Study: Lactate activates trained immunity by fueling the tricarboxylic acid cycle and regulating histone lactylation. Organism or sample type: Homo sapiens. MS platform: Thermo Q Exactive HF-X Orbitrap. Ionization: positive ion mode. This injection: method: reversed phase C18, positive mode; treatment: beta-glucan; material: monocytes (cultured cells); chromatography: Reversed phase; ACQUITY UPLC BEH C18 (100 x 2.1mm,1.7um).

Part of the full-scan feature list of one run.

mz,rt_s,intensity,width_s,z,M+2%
396.1891,360,9.4e3,4,-,-
403.2911,360,8.2e4,4,1,-
514.2619,360,1.8e4,3,-,-
636.8217,360,1.6e4,4,-,-
597.1179,360,1.2e4,10,-,-
604.2519,360,1.0e4,28,1,-
412.1524,360,9.5e3,3,-,-
579.7888,361,8.3e4,6,-,-
591.7934,361,3.5e4,6,-,-
637.0723,361,1.2e4,5,-,-
546.2524,361,3.9e4,7,-,-
546.2452,361,1.6e4,6,-,-
609.3302,361,1.4e4,5,-,-
626.3296,361,1.2e4,13,-,-
567.3294,361,1.2e4,8,-,-
609.0800,361,1.6e4,4,2,-
406.2332,361,1.3e4,7,-,-
551.7707,361,1.3e4,5,-,-
545.5240,361,1.2e4,5,-,-
528.2685,361,1.2e4,6,-,-
545.1621,361,1.1e4,4,2,-
521.7744,361,1.1e4,4,2,-
597.8557,361,1.0e4,7,-,-
545.4107,361,1.0e4,6,-,-
542.7732,362,3.2e4,6,-,-
535.5145,362,2.4e4,5,-,-
534.5276,362,9.1e3,7,1,-
436.2108,362,1.6e5,4,1,4
489.5022,362,1.9e4,5,-,-
546.5493,362,1.9e4,3,-,-
556.0134,362,1.6e4,7,-,-
535.2637,362,1.4e4,7,-,-
630.9089,363,3.2e4,7,-,-
586.5396,363,2.2e4,7,-,-
601.3069,363,1.3e4,2,3,-
556.2648,363,1.2e4,4,-,-
559.5048,363,1.0e5,6,2,-
489.2515,363,5.1e4,7,-,-
542.5225,363,5.0e4,6,-,-
630.3034,363,4.3e4,14,1,-
640.2638,363,3.4e4,4,1,-
590.9813,363,3.4e4,4,3,-
545.7751,363,3.1e4,6,-,-
462.2249,363,2.8e4,3,1,-
506.2166,363,1.0e4,13,-,-
531.7592,363,9.2e3,8,-,-
559.2538,363,7.8e4,5,2,-
630.7085,363,4.9e4,6,-,-
542.2715,363,4.7e4,5,1,-
630.5080,363,4.3e4,6,-,-
606.3693,363,4.0e4,7,2,-
592.3899,363,2.8e4,4,1,-
588.2565,363,2.7e4,24,-,-
555.5122,363,2.6e4,6,-,-
631.1092,363,1.6e4,6,-,-
589.3426,363,1.6e4,5,2,-
575.3632,363,1.6e4,4,1,-
551.5199,363,1.3e4,5,2,-
527.7695,363,1.2e4,3,-,-
560.2825,363,1.0e4,5,-,-
555.2777,363,1.0e4,6,-,-
534.7777,363,1.0e4,7,2,-
608.8469,363,1.0e4,8,-,-
535.0285,364,1.5e4,4,-,-
467.3011,364,1.2e4,5,2,-
630.8176,364,1.1e4,4,-,-
528.0200,364,1.0e4,6,-,-
426.1688,364,2.2e4,4,1,-
597.0171,364,1.3e4,2,-,-
560.0318,364,9.1e3,8,-,-
543.0239,365,2.2e4,7,-,-
584.8491,365,1.1e4,4,2,-
532.0100,365,1.1e4,8,-,-
622.3477,365,1.6e4,4,2,-
524.5196,366,1.1e5,5,-,-
524.2690,366,8.0e4,6,2,-
510.7651,366,6.5e4,6,-,-
628.3817,366,5.3e4,7,2,-
578.0384,366,3.8e4,6,-,-
611.3549,366,2.3e4,7,2,-
630.8595,366,1.5e4,6,2,-
606.3031,366,1.5e4,5,1,-
563.7872,366,1.0e4,2,-,-
571.2854,366,9.9e3,10,-,-
609.2854,366,9.6e3,17,-,-
619.8683,366,1.5e4,5,-,-
603.3130,367,9.4e3,5,3,-
444.7450,367,9.3e3,4,2,-
578.2891,367,4.2e4,6,-,-
555.7575,367,3.5e4,4,2,-
452.4857,367,1.0e4,4,2,-
620.0529,368,4.3e4,10,-,-
525.0207,368,2.6e4,6,-,-
479.2841,368,2.2e4,3,2,-
586.3382,368,1.6e4,7,-,-
620.3693,368,1.3e4,4,1,-
596.5299,368,1.2e4,3,-,-
578.5401,368,3.9e4,6,-,-
619.8021,368,3.6e4,10,2,-
499.1208,368,2.5e4,4,1,-
600.5220,368,2.2e4,6,2,-
586.5890,368,2.0e4,8,-,-
600.0201,368,1.8e4,6,-,-
489.3143,368,1.1e4,4,-,-
629.3847,368,1.0e4,6,-,-
459.1281,368,9.2e3,4,-,-
578.7909,369,2.3e4,17,-,-
444.2361,369,2.1e4,3,2,-
552.2719,369,1.6e5,4,2,-
600.2712,369,2.3e4,6,2,-
409.2195,369,2.0e4,43,-,-
633.3682,369,1.7e4,8,-,-
563.2625,369,1.6e4,3,2,-
636.4155,369,1.5e4,4,1,-
631.0096,370,1.0e5,5,3,-
603.9633,370,3.3e4,4,3,-
568.2854,370,1.7e4,4,2,-
586.8370,370,1.6e4,7,-,-
550.1964,370,1.1e4,4,-,-
454.2466,370,9.4e3,8,-,-
620.5540,370,1.6e4,10,-,-
632.0123,371,2.7e4,5,-,-
480.2459,371,1.2e4,5,3,-
633.8700,371,1.1e4,7,2,-
507.2868,371,2.4e4,4,2,-
517.1960,371,2.0e4,3,1,-
618.2428,371,1.6e4,3,1,-
646.2978,371,1.3e4,58,-,-
641.8813,371,1.1e4,7,2,-
592.3238,371,9.6e3,5,3,-
530.7690,372,2.9e4,3,2,-
545.2790,372,1.1e4,4,2,-
511.3273,372,1.0e4,4,2,-
579.2878,373,1.4e5,6,-,-
551.0301,373,4.1e4,5,-,-
403.2942,373,3.4e4,5,1,-
574.7944,373,3.1e4,6,2,-
565.2848,373,2.2e4,4,2,-
575.0451,373,2.1e4,7,-,-
565.0341,373,1.7e4,5,2,-
551.5314,373,1.1e4,6,-,-
579.0372,373,1.1e5,6,2,-
550.7794,373,3.3e4,6,2,-
586.5400,373,1.9e4,6,-,-
545.5305,373,1.2e4,8,-,-
508.5126,373,1.0e4,4,2,-
508.7634,373,1.0e4,4,2,-
425.2455,374,4.1e4,4,-,-
574.5439,374,2.4e4,7,-,-
614.0605,374,9.3e3,3,2,-
393.7229,375,1.2e4,5,-,-
417.2051,376,1.8e4,3,2,-
546.3320,376,1.4e4,4,1,-
649.3237,378,1.9e4,3,3,-
468.9589,378,1.4e4,7,3,-
462.2880,378,9.7e3,6,1,-
425.2454,379,5.0e4,4,1,-
462.2075,379,1.4e4,5,2,-
497.7656,379,1.2e4,3,2,-
599.2794,380,1.5e4,10,-,-
599.0286,380,1.5e4,5,2,-
483.6344,380,1.9e4,7,3,-
466.2906,380,1.3e4,4,1,19
554.9307,381,1.0e4,4,3,-
451.2299,381,9.9e3,4,-,-
495.2689,381,9.8e3,4,2,-
606.7822,381,1.0e4,6,-,-
404.2215,383,3.8e4,4,1,-
498.3098,383,1.6e4,6,3,-
524.1730,383,1.7e4,3,1,-
619.0538,383,9.5e3,9,-,-
435.2848,384,9.5e4,6,1,5
621.0023,384,3.0e4,4,3,-
621.2779,384,2.3e4,4,2,-
508.2729,385,3.1e4,5,2,-
612.3007,385,1.2e4,3,2,-
646.0130,385,1.7e4,3,3,-
508.5237,386,4.1e4,4,-,-
512.9853,386,1.5e4,7,3,-
640.6560,386,1.5e4,4,3,-
509.0249,386,1.2e4,6,-,-
452.1956,386,1.0e4,4,-,-
407.2038,386,2.8e4,26,-,-
533.8290,386,2.3e4,3,2,-
622.2974,386,9.9e3,21,-,-
420.1695,387,1.7e4,7,1,-
391.1495,387,1.0e4,3,-,-
466.2255,388,2.1e4,4,1,-
534.2464,388,1.1e4,9,1,33
523.7431,388,1.0e4,4,2,-
598.2937,388,1.0e4,2,-,-
527.9954,388,9.7e3,8,-,-
422.2335,388,9.7e3,6,2,-
442.2253,389,6.1e4,4,1,-
542.3259,389,1.9e4,5,1,-
527.6608,389,1.3e4,8,-,-
514.2924,389,1.1e4,4,2,-
464.2070,390,1.0e4,4,1,-
461.1997,390,1.1e4,16,-,-
415.2942,390,1.3e4,5,1,-
488.2404,391,1.1e4,5,1,-
542.3363,391,1.2e4,6,3,-
578.0381,392,2.0e4,6,2,-
564.2570,392,9.8e3,5,1,-
578.2888,392,2.9e4,5,-,-
413.2177,392,1.2e4,4,1,-
578.7900,392,9.5e3,4,-,-
578.3082,393,2.3e4,6,1,-
562.0561,393,1.4e4,5,-,-
446.1940,393,1.3e4,4,-,-
561.8053,393,1.2e4,6,2,-
602.3628,394,1.2e4,4,2,-
536.2620,394,1.1e4,11,1,-
559.7795,394,5.7e4,4,1,-
559.5288,394,5.4e4,5,2,-
560.2807,394,1.8e4,5,-,-
556.2317,394,1.3e4,8,-,-
581.2854,395,1.5e4,4,-,-
473.7472,395,1.4e4,3,2,-
581.0346,395,1.2e4,5,2,-
572.6678,395,1.2e4,4,3,-
466.2907,395,1.1e5,6,1,5
412.3164,395,1.2e4,3,-,-
600.5456,395,1.2e4,5,2,-
563.5368,395,9.9e3,3,2,-
433.2192,396,4.2e4,28,-,-
400.2687,396,1.4e4,6,-,-
476.2054,396,1.2e4,4,1,-
563.7876,396,1.0e4,4,-,-
428.2638,396,1.0e4,14,-,-
411.2349,396,2.8e4,4,1,-
600.2947,396,1.1e4,6,2,-
441.7678,396,1.1e4,4,2,-
398.2699,396,1.0e4,4,2,-
552.5309,397,2.3e4,6,2,-
512.0905,397,2.0e4,6,-,-
512.2912,397,2.3e4,6,-,-
639.8606,398,2.5e4,6,2,-
584.5513,398,1.1e4,6,-,-
552.7817,398,2.5e4,11,-,-
483.1258,398,1.6e4,4,1,-
635.8104,398,1.6e4,10,-,-
542.3260,398,1.5e4,6,1,-
640.6127,398,1.3e4,6,-,-
627.5358,398,1.2e4,8,-,-
636.0611,399,2.2e4,12,2,-
512.4917,399,1.7e4,7,-,-
472.2106,399,1.2e4,4,-,-
512.6922,399,1.0e4,6,-,-
553.2831,399,9.6e3,4,-,-
608.3192,400,2.8e4,12,1,-
532.2320,400,1.3e4,4,1,-
447.2595,400,1.2e4,4,1,-
584.8022,400,1.2e4,8,-,-
632.3185,400,1.2e5,32,1,-
640.1113,400,3.5e4,7,-,-
488.2406,400,3.2e4,4,1,8
618.3397,400,2.8e4,4,1,-
514.2188,400,1.1e4,4,1,-
590.2722,401,6.4e4,37,-,-
439.2298,401,1.5e4,25,-,-
566.2720,401,1.2e4,10,1,-
430.2099,401,2.2e4,4,2,-
446.1933,401,1.8e4,4,-,-
441.1838,401,1.1e4,5,2,-
591.2757,402,1.9e4,34,-,-
618.8035,402,1.3e4,5,2,-
573.6998,402,9.7e3,6,-,-
619.0540,402,1.7e4,5,1,-
608.3409,402,1.1e4,4,2,-
486.2263,403,1.9e4,5,1,-
504.2371,404,1.9e4,7,-,-
583.2988,404,1.2e4,5,2,-
452.2209,404,2.3e4,3,1,-
571.6498,404,1.7e4,4,3,-
504.7011,404,1.2e4,3,2,-
478.9745,404,1.1e4,7,-,-
447.2595,405,1.5e4,4,1,-
490.2562,405,1.6e4,4,1,-
450.1267,406,6.1e4,3,1,-
414.2844,406,2.7e4,9,-,-
420.1360,406,2.4e4,3,1,-
474.2262,406,1.9e4,4,1,38
599.3485,406,1.5e4,3,2,-
585.0550,406,1.3e4,7,2,-
578.2888,406,9.5e4,5,-,-
578.0382,406,6.4e4,5,2,-
608.8138,406,5.7e4,4,2,-
392.2123,406,3.2e4,9,-,-
578.7900,406,2.4e4,6,1,-
534.2366,406,1.6e4,4,1,-
454.2465,406,1.5e4,5,1,-
585.3056,406,1.5e4,4,-,-
599.5194,406,1.3e4,4,3,-
472.1086,406,1.2e4,3,1,-
434.2226,406,1.1e4,26,-,-
399.1772,407,6.9e4,4,1,-
394.2218,407,6.6e4,4,1,-
586.5396,407,1.8e4,6,2,-
493.6500,408,1.3e4,6,3,-
448.2091,408,1.2e4,4,-,-
391.2091,408,1.4e5,9,-,-
586.7904,408,2.7e4,5,-,-
459.2851,408,1.9e4,6,1,-
638.3306,408,1.7e4,4,1,-
568.3241,408,1.6e4,6,1,-
511.2551,408,1.2e4,4,1,-
551.8109,409,1.1e4,4,2,-
408.2375,410,2.2e4,6,1,-
413.1930,410,6.6e4,27,1,-
627.8573,410,5.7e4,5,2,-
594.3400,410,3.6e4,6,1,-
399.1069,410,2.1e4,4,1,-
462.1755,410,1.7e4,4,1,-
434.1442,410,1.5e4,5,1,-
436.2688,410,1.5e4,12,-,-
429.2018,410,1.3e4,9,-,-
440.1034,410,1.1e4,6,-,-
581.3485,410,1.1e4,4,3,-
459.2640,410,9.8e3,9,-,-
554.3082,410,9.8e3,6,1,-
494.2417,411,1.9e4,4,3,-
493.9063,411,1.2e4,4,-,-
607.8376,411,3.0e4,4,2,-
581.2857,411,2.0e4,4,-,-
435.2348,411,1.8e4,11,-,-
552.2935,411,1.1e4,6,1,-
476.2694,411,9.8e3,3,3,-
528.2931,412,6.1e4,5,1,5
608.0884,412,3.6e4,4,-,-
462.2075,412,2.8e4,7,2,-
581.0347,412,2.3e4,4,2,-
572.3456,412,1.7e4,4,-,-
593.5470,412,1.5e4,4,2,-
608.5899,412,1.3e4,5,-,-
611.3380,412,1.2e4,20,-,-
508.3256,412,1.2e4,7,3,-
596.5174,412,1.1e4,7,-,-
514.2832,412,1.0e4,3,1,-
596.3170,413,1.3e4,5,-,-
447.2595,413,9.6e3,4,-,-
590.9914,413,2.1e4,5,3,-
523.0011,414,1.3e4,6,-,-
566.3085,414,9.6e3,5,-,-
590.6571,415,2.1e4,5,-,-
490.2562,415,6.0e4,5,1,6
514.2943,415,2.5e4,5,2,-
549.8135,415,1.4e4,5,2,-
498.3103,415,1.4e4,4,2,-
403.1971,415,1.1e4,6,-,-
523.3356,415,1.0e4,7,-,-
428.2402,415,1.0e4,4,-,-
620.3202,415,1.0e5,4,1,6
448.2090,415,3.6e4,4,1,-
610.3342,415,3.5e4,25,-,-
636.3147,415,2.0e4,8,1,-
622.1359,415,9.3e3,7,-,-
600.3372,416,7.5e4,4,2,-
442.2099,416,2.6e4,5,2,-
402.2845,417,1.8e4,3,1,-
502.2216,418,3.8e4,4,1,-
452.3115,418,1.8e4,4,1,-
563.8285,418,3.9e4,4,2,-
483.2851,418,3.8e4,5,1,-
615.3414,418,3.2e4,3,2,-
462.1203,418,1.7e4,8,1,-
568.2880,418,1.3e4,28,-,-
537.6766,418,1.2e4,7,-,-
496.3030,418,1.2e4,7,1,-
552.3520,418,1.2e4,6,3,-
633.6705,418,9.1e3,4,3,-
414.3322,419,1.4e4,4,1,-
453.2020,420,2.3e4,7,2,-
462.2075,421,1.9e4,5,2,-
404.3001,421,1.3e4,4,1,-
429.2354,422,1.4e4,4,1,-
392.2791,422,1.3e4,4,1,-
411.2351,422,1.4e4,7,1,-
432.1784,422,1.2e4,6,2,-
454.2466,423,4.5e4,5,1,6
441.1837,423,9.8e3,4,-,-
478.2215,424,1.3e5,4,1,3
452.3115,424,1.7e4,4,-,-
581.7023,424,1.0e4,5,-,-
487.2549,424,2.0e4,10,1,-
418.2794,424,1.3e4,5,-,-
423.2349,425,9.2e4,13,1,4
454.2101,425,6.3e4,14,2,-
459.2853,425,1.3e4,5,1,-
450.2028,426,1.6e5,5,1,7
592.3392,426,4.9e4,6,2,-
431.2035,426,4.4e4,24,1,-
433.1865,426,2.1e4,16,2,-
483.2854,426,1.1e4,7,-,-
436.2359,427,7.1e4,4,1,6
458.2181,427,1.3e4,4,-,-
434.2143,427,9.2e3,2,-,-
509.2871,428,1.0e4,5,-,-
395.1095,428,9.8e3,6,-,-
487.3050,428,1.3e4,4,1,-
